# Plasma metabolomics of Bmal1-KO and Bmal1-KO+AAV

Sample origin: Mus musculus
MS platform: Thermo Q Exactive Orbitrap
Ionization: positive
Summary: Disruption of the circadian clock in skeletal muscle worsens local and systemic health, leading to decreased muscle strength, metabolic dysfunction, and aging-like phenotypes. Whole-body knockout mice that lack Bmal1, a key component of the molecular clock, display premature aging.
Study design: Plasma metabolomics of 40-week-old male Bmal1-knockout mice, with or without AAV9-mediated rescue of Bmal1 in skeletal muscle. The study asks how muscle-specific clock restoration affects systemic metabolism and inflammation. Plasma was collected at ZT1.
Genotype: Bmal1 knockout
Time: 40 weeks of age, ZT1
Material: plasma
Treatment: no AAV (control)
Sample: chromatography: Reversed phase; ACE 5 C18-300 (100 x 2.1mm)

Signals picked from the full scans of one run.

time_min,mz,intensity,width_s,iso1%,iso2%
0.90,245.015,1.0e6,3,6,33
0.90,104.107,7.8e7,3,6,-
0.90,150.997,9.0e5,2,-,-
0.91,243.183,8.9e5,2,-,-
0.92,116.071,2.5e8,2,6,-
0.92,160.034,1.2e6,2,8,-
0.92,117.068,9.3e5,2,-,-
0.92,138.052,4.6e6,2,6,-
0.92,70.066,4.1e6,2,5,-
0.94,129.066,1.9e6,2,7,2
0.96,154.058,7.0e6,2,5,-
0.96,170.032,2.4e6,2,5,9
0.96,136.048,1.6e6,2,5,-
0.96,176.040,8.9e5,2,-,-
0.97,239.063,1.2e6,2,8,-
0.97,339.037,9.5e5,2,13,-
0.97,132.076,3.4e8,2,4,-
0.97,135.095,1.4e7,3,4,-
0.97,263.145,7.0e6,1,8,2
0.97,249.155,5.0e6,3,9,-
0.97,217.081,4.2e6,3,9,-
0.97,337.060,3.1e6,2,12,-
0.97,162.076,1.6e6,3,8,-
0.98,90.055,4.3e6,2,4,-
0.98,133.073,3.2e6,2,2,-
0.98,151.144,1.4e6,2,7,-
0.98,207.145,2.4e6,2,7,-
0.98,317.054,2.5e6,4,-,-
0.98,76.076,1.9e6,2,-,-
0.98,346.008,1.2e6,4,-,-
0.99,315.079,5.4e7,7,-,-
0.99,331.053,7.0e6,6,10,8
0.99,193.154,2.0e6,2,-,-
0.99,629.150,1.1e6,3,27,-
0.99,276.118,1.0e6,3,13,-
0.99,269.124,9.0e5,2,-,-
0.99,227.124,2.3e6,2,9,-
1.00,114.066,2.5e7,2,6,-
1.00,316.082,6.0e6,7,19,-
1.00,130.086,1.0e6,3,-,-
1.00,138.055,2.3e7,2,9,-
1.02,293.097,5.2e8,6,11,2
1.02,235.092,2.1e7,7,9,-
1.02,160.060,8.2e6,6,-,-
1.02,162.112,1.9e8,3,8,1
1.02,247.092,3.0e6,5,12,-
1.02,143.031,1.5e6,4,-,-
1.02,102.055,1.1e6,7,-,-
1.04,157.060,3.1e6,3,8,-
1.04,127.050,1.1e6,2,-,-
1.05,175.107,8.5e6,2,8,-
1.05,177.086,4.9e6,11,7,-
1.06,189.086,1.2e7,8,9,-
1.06,249.107,2.7e6,3,11,-
1.08,187.071,2.3e6,8,9,-
1.08,159.076,1.3e6,4,-,-
1.09,192.032,9.3e5,4,8,-
1.09,203.150,8.5e6,2,8,1
1.11,148.096,1.2e6,3,7,-
1.12,144.102,3.6e7,3,8,-
1.12,287.196,3.2e6,2,15,2
1.12,217.068,9.5e5,3,9,-
1.15,157.010,2.3e6,2,5,-
1.17,226.118,1.3e6,2,11,-
1.18,198.087,4.2e6,2,8,-
1.18,174.087,1.7e6,3,7,-
1.20,119.083,1.7e6,3,-,-
1.20,361.164,9.2e5,3,14,-
1.20,140.068,5.1e6,3,6,-
1.20,118.086,5.8e8,3,6,-
1.20,72.081,6.7e7,3,5,-
1.20,230.095,3.5e7,3,9,5
1.20,252.077,2.3e6,3,12,-
1.20,459.183,1.5e6,2,25,14
1.20,186.105,9.5e5,3,-,-
1.20,268.051,1.3e6,4,11,-
1.27,171.076,1.3e6,3,7,-
1.28,176.102,1.2e6,3,6,-
1.29,157.024,1.2e6,3,5,-
1.29,173.092,1.3e6,2,7,-
1.30,76.040,9.1e5,3,-,-
1.30,148.096,1.5e7,2,6,1
1.30,140.031,2.8e6,3,3,-
1.30,119.018,2.7e6,6,-,-
1.30,118.050,2.3e6,3,5,-
1.30,155.028,2.0e6,5,10,-
1.30,233.981,1.6e6,6,-,-
1.31,113.021,1.3e6,2,3,-
1.31,91.039,1.2e6,4,5,-
1.32,128.023,2.3e6,6,-,-
1.33,205.028,2.2e6,6,-,-
1.34,130.086,2.9e7,4,6,-
1.34,133.060,2.3e6,3,4,-
1.34,115.050,2.0e6,3,-,-
1.34,155.042,1.4e6,3,3,-
1.36,219.097,1.6e6,3,8,-
1.37,280.138,1.3e7,3,13,2
1.37,262.128,3.1e6,3,12,2
1.37,134.117,1.0e6,4,6,-
1.40,141.066,2.7e6,3,6,-
1.40,124.039,1.1e6,3,6,-
1.42,189.123,3.2e6,3,8,1
1.44,146.117,1.4e7,3,8,-
1.44,148.042,3.0e6,5,6,5
1.44,189.086,1.6e6,4,7,-
1.44,211.068,1.0e6,3,8,-
1.45,115.050,2.5e6,3,9,-
1.46,259.092,2.3e6,3,10,2
1.46,133.059,1.0e6,4,-,-
1.46,265.111,2.6e6,5,13,4
1.52,113.035,4.5e6,3,5,4
1.52,172.040,6.7e6,3,5,5
1.53,150.058,3.2e8,3,5,5
1.53,133.032,4.0e7,3,5,4
1.53,104.053,1.6e7,3,5,5
1.53,269.073,2.9e6,3,10,2
1.53,102.055,1.5e6,3,-,-
1.54,152.070,1.3e6,4,12,-
1.55,177.086,1.0e6,4,-,-
1.57,141.958,1.6e6,55,-,-
1.60,267.058,2.2e6,4,10,1
1.60,245.076,3.7e6,3,9,1
1.60,209.055,9.1e5,3,10,-
1.61,229.118,1.7e6,4,11,1
1.74,146.092,4.4e6,3,6,-
1.75,123.055,5.9e6,3,7,-
1.75,244.092,4.6e6,3,10,2
1.75,112.051,4.0e6,3,4,22
1.79,312.110,9.0e5,4,12,4
1.91,87.044,9.7e5,4,4,-
1.95,140.068,1.7e6,12,5,-
1.98,130.050,1.9e7,3,5,1
1.98,231.083,4.4e6,3,9,2
1.98,152.031,2.0e6,4,-,-
1.99,169.035,4.6e7,4,5,1
2.00,185.030,1.9e6,4,5,-
2.03,158.961,1.5e6,49,-,-
2.04,159.969,1.0e6,54,3,-
2.04,168.065,2.2e6,4,-,-
2.05,150.054,8.9e5,3,8,-
2.13,139.050,1.3e6,3,7,-
2.18,155.081,2.0e6,3,7,-
2.18,125.021,8.9e5,4,5,-
2.30,127.036,1.1e7,4,4,1
2.30,133.033,2.8e6,3,2,-
2.30,176.051,2.0e6,3,15,-
2.30,149.018,1.7e6,4,5,-
2.30,262.013,1.3e6,3,-,-
2.30,233.059,9.1e5,3,9,-
2.31,87.044,1.6e7,4,5,1
2.31,105.055,1.9e6,4,5,-
2.36,154.083,5.9e6,4,7,-
2.36,132.102,3.3e8,4,6,-
2.36,86.097,6.3e7,4,5,-
2.36,250.079,1.5e6,5,-,-
2.37,133.099,1.1e6,4,-,-
2.37,112.051,1.8e6,4,-,-
2.38,134.105,1.1e6,4,7,-
2.43,154.047,1.1e6,4,5,-
2.47,101.024,5.8e6,3,5,1
2.47,141.015,1.3e6,4,5,-
2.53,127.037,3.0e6,4,4,-
2.53,105.055,9.1e5,4,5,-
2.53,87.044,2.3e6,5,5,-
2.63,142.164,3.5e7,3,7,-
2.64,141.158,3.9e6,3,-,-
2.64,96.159,3.2e6,3,6,-
2.64,160.133,1.0e6,6,-,-
2.66,86.097,9.4e7,5,-,-
2.66,132.102,5.4e8,5,6,-
2.66,138.122,1.7e7,5,-,-
2.66,154.083,1.0e7,5,6,-
2.66,91.113,2.4e6,5,-,-
2.66,133.099,1.7e6,3,-,-
2.67,87.100,5.2e6,5,-,-
2.68,134.105,1.6e6,6,9,-
2.71,132.140,1.0e6,1,-,-
2.91,294.154,2.7e6,5,13,-
3.06,113.035,4.1e6,4,5,3
3.06,267.058,1.6e6,4,10,2
3.06,245.076,1.3e6,4,10,-
3.15,162.058,2.1e6,5,8,5
3.21,294.154,4.0e6,5,13,2
3.23,160.133,4.6e6,7,8,-
3.31,88.024,1.1e6,47,-,-
3.60,182.081,2.5e8,5,10,1
3.60,165.054,4.2e7,5,10,1
3.60,188.101,1.5e7,5,3,1
3.60,136.075,1.5e7,5,9,-
3.60,204.062,1.1e7,5,9,1
3.60,123.044,4.8e6,5,8,-
3.60,118.086,4.4e6,6,6,-
3.60,119.049,3.7e6,5,7,-
3.60,171.074,2.0e6,5,-,-
3.60,147.044,2.0e6,5,12,-
3.60,220.036,1.7e6,4,9,9
3.60,142.096,1.2e6,5,-,-
3.60,107.049,9.3e5,10,10,-
3.65,140.068,2.1e6,11,5,-
3.65,141.958,1.8e6,206,3,-
3.65,158.961,2.0e6,268,-,-
4.47,88.024,1.1e6,160,-,-
4.96,204.123,3.8e7,10,10,1
5.07,159.969,1.0e6,189,-,-
5.34,153.065,1.0e6,7,-,-
5.66,153.065,1.1e6,10,8,-
5.66,175.047,1.5e6,10,7,-
6.06,229.154,1.8e6,3,12,1
6.08,247.128,1.2e6,3,11,1
6.09,202.180,1.3e7,3,12,1
6.28,99.531,1.0e6,39,-,-
6.33,279.100,1.6e6,3,12,4
6.36,131.049,3.5e6,3,-,-
6.36,210.050,9.2e5,3,10,-
6.36,166.086,6.1e8,3,10,1
6.36,120.081,1.5e8,3,9,-
6.36,172.106,4.7e7,3,3,-
6.36,126.101,9.0e6,3,2,-
6.36,149.059,7.8e6,3,10,-
6.36,103.054,2.9e6,3,-,-
6.36,171.102,1.8e6,3,-,-
6.36,107.049,1.2e6,3,-,-
6.36,188.068,1.3e7,3,10,-
6.36,204.042,9.0e5,3,-,-
6.37,167.083,2.1e6,1,-,-
6.38,267.133,1.7e6,2,15,-
6.41,325.088,1.0e6,2,15,3
6.43,140.068,1.6e6,9,6,-
6.46,328.138,1.1e6,3,16,3
6.59,209.091,3.1e6,3,11,-
6.70,245.149,1.4e6,3,12,1
6.72,127.050,4.1e6,2,5,1
6.72,242.099,1.5e6,2,-,-
6.73,220.117,9.1e6,2,10,1
6.77,218.138,4.5e6,2,10,-
6.81,106.065,1.7e6,3,8,-
6.85,102.034,1.3e6,1,-,-
6.93,166.086,1.6e6,1,9,-
6.96,160.075,1.4e6,3,10,-
7.11,311.123,1.4e6,3,16,2
7.18,160.096,2.2e6,3,8,1
7.21,297.144,1.2e6,3,16,2
7.23,114.091,2.4e6,3,8,-
7.33,261.144,9.2e5,2,11,2
7.53,261.144,6.0e6,2,12,2
7.53,232.154,1.3e6,2,12,-
7.55,302.195,2.7e6,2,17,2
7.60,367.149,8.9e5,3,20,3
7.62,232.154,1.4e7,2,12,1
7.71,111.020,1.5e6,1,-,-
7.71,99.513,1.2e6,1,-,-
7.71,98.512,9.1e5,87,-,-
7.74,99.531,1.2e6,85,-,-
7.81,230.097,7.8e6,3,15,-
7.81,118.086,5.1e6,9,5,-
7.81,83.061,3.0e6,2,4,-
7.81,246.071,1.9e6,3,15,-
7.81,90.526,1.6e6,105,-,-
7.82,415.223,2.4e6,2,36,4
7.82,208.115,3.1e8,2,15,1
7.82,191.089,1.3e8,2,13,1
7.82,412.205,5.3e6,2,31,6
7.82,207.109,3.7e6,2,-,-
7.82,409.186,3.6e6,2,-,-
7.82,162.110,3.0e6,2,11,-
7.82,147.066,2.5e6,2,12,-
7.82,190.083,1.8e6,2,-,-
7.82,119.071,1.7e6,2,5,-
7.82,132.077,1.1e6,3,8,-
7.82,147.099,1.1e6,2,9,-
7.82,134.093,1.0e6,3,-,-
7.83,227.078,9.4e6,3,-,-
7.83,205.097,3.9e8,2,12,1
7.83,188.070,1.7e8,2,12,1
7.83,159.091,4.0e6,2,12,-
7.83,146.060,3.7e6,2,-,-
7.83,118.065,2.2e6,2,-,-
7.83,144.080,1.6e6,2,18,-
7.83,132.081,1.5e6,2,14,-
7.83,130.065,2.3e6,3,8,-
7.83,117.057,1.3e6,2,-,-
7.83,410.189,1.2e6,2,21,-
7.83,228.082,1.2e6,3,-,-
7.84,231.170,8.9e5,2,-,-
7.84,243.052,2.1e6,4,-,-
7.85,90.526,1.5e6,226,-,-
7.86,140.068,1.5e6,27,6,-
7.86,111.020,8.8e5,2,-,-
7.96,295.128,3.3e6,2,15,2
8.07,338.086,3.0e6,2,17,3
8.08,379.202,4.1e6,3,44,-
8.10,198.106,3.5e7,2,8,1
8.17,180.065,9.0e6,2,10,1
8.17,105.034,3.5e6,2,8,-
8.18,160.133,7.7e6,2,9,-
8.18,114.128,1.4e6,2,9,-
8.31,134.060,1.6e6,5,8,-
8.31,217.097,6.6e6,2,13,1
8.31,220.115,4.6e6,2,15,1
8.31,246.169,4.2e6,2,13,1
8.31,340.102,2.4e6,2,16,3
8.47,174.112,3.1e6,3,9,1
8.47,128.107,1.0e6,3,7,-
8.51,194.081,1.2e7,3,11,1
8.51,216.063,9.3e5,3,11,-
8.52,140.068,1.0e6,24,-,-
8.59,374.893,9.8e5,5,65,-
8.68,192.065,9.0e5,3,12,-
8.74,134.045,8.7e6,3,4,1
8.74,256.078,2.0e6,2,10,1
8.74,178.034,1.0e6,3,6,-
8.74,174.112,1.0e6,3,9,-
8.74,116.034,9.9e5,3,5,-
8.95,134.060,1.0e6,3,8,-
9.00,208.096,1.7e6,3,12,1
9.01,185.114,1.2e6,3,9,-
9.02,163.132,2.4e6,3,9,-
9.41,247.107,1.1e6,3,15,1
9.45,206.081,2.1e6,3,12,1
9.55,171.149,1.6e6,3,10,-
9.59,131.049,2.6e6,3,10,-
9.59,206.081,1.5e6,3,12,1
9.62,614.344,3.3e6,3,67,-
9.77,99.531,1.2e6,225,-,-
9.95,146.060,2.3e6,3,11,-
10.07,176.070,1.2e6,3,10,-
10.20,173.539,9.9e5,3,-,-
10.21,182.081,1.1e8,3,10,1
10.21,165.054,1.7e7,3,9,-
10.21,304.114,1.1e7,2,15,2
10.21,180.065,5.6e6,3,10,-
10.21,226.070,4.9e6,2,11,1
10.21,123.044,2.5e6,3,8,-
10.21,147.044,1.0e6,2,9,-
10.21,162.031,9.5e5,3,14,-
10.21,136.075,8.2e6,3,8,1
10.21,119.049,2.2e6,3,7,-
10.21,320.088,1.1e6,2,14,8
10.75,190.086,3.2e6,3,11,1
10.75,94.045,1.2e6,170,-,-
10.75,130.065,9.8e5,3,9,-
10.83,347.221,3.4e6,3,23,3
10.84,140.068,1.3e6,80,5,-
10.99,246.242,2.8e6,3,15,1
11.09,130.086,9.9e6,3,6,-
11.09,132.102,4.0e6,3,6,-
11.09,176.091,1.4e6,3,8,1
11.34,163.111,2.7e6,3,12,-
11.53,158.154,4.7e6,3,10,-
11.54,102.034,3.4e6,83,-,-
11.60,310.101,1.2e6,2,14,-
11.60,575.233,2.8e6,3,34,7
11.61,210.075,8.9e6,3,11,1
11.61,165.542,1.2e6,4,-,-
11.61,131.049,1.2e6,3,11,-
11.61,166.086,2.8e8,3,10,1
11.61,120.081,6.8e7,3,9,-
11.61,164.070,1.2e7,3,11,-
11.61,288.120,6.6e6,3,14,2
11.61,149.059,2.5e6,3,10,-
11.61,103.054,1.3e6,3,10,-
11.61,146.060,1.8e6,3,10,-
11.61,90.526,1.0e6,1,-,-
11.62,614.243,1.0e6,2,37,14
11.62,205.097,3.3e7,3,12,1
11.62,249.086,2.9e7,3,14,2
11.62,327.130,8.7e6,3,16,2
11.62,305.148,2.8e6,3,17,2
11.62,159.091,2.4e6,3,11,-
11.62,231.076,1.3e6,3,15,-
11.62,130.065,1.2e6,3,10,-
11.63,188.070,1.5e7,3,12,1
11.68,90.526,1.3e6,90,-,-
11.68,140.068,1.2e6,34,5,-
11.69,94.045,1.1e6,99,-,-
11.83,306.263,1.2e6,3,18,2
11.91,99.531,8.9e5,92,-,-
12.14,274.273,1.4e7,3,18,2
12.19,230.247,1.0e6,3,15,-
12.22,387.179,9.3e5,3,24,4
12.38,171.138,1.4e6,4,11,-
12.67,603.291,1.0e6,3,35,9
12.69,393.285,1.1e7,3,24,3
12.69,376.258,5.5e6,3,23,4
12.69,398.240,1.5e6,3,24,3
12.69,111.039,1.0e6,100,-,-
12.72,468.307,1.7e6,3,25,5
12.77,235.132,9.9e5,6,16,-
12.78,179.106,1.3e6,3,11,-
12.82,518.323,2.4e6,3,30,6
12.83,542.323,1.6e6,3,31,7
12.92,295.189,1.4e6,3,18,2
12.96,494.323,8.4e6,4,26,5
12.96,104.107,2.2e6,6,6,-
12.96,516.305,1.3e6,3,28,-
13.02,478.292,2.8e6,3,26,5
13.04,502.291,2.5e6,3,28,5
13.06,526.291,3.1e6,3,30,6
13.13,542.320,3.0e6,4,29,-
13.15,520.338,4.2e7,3,29,5
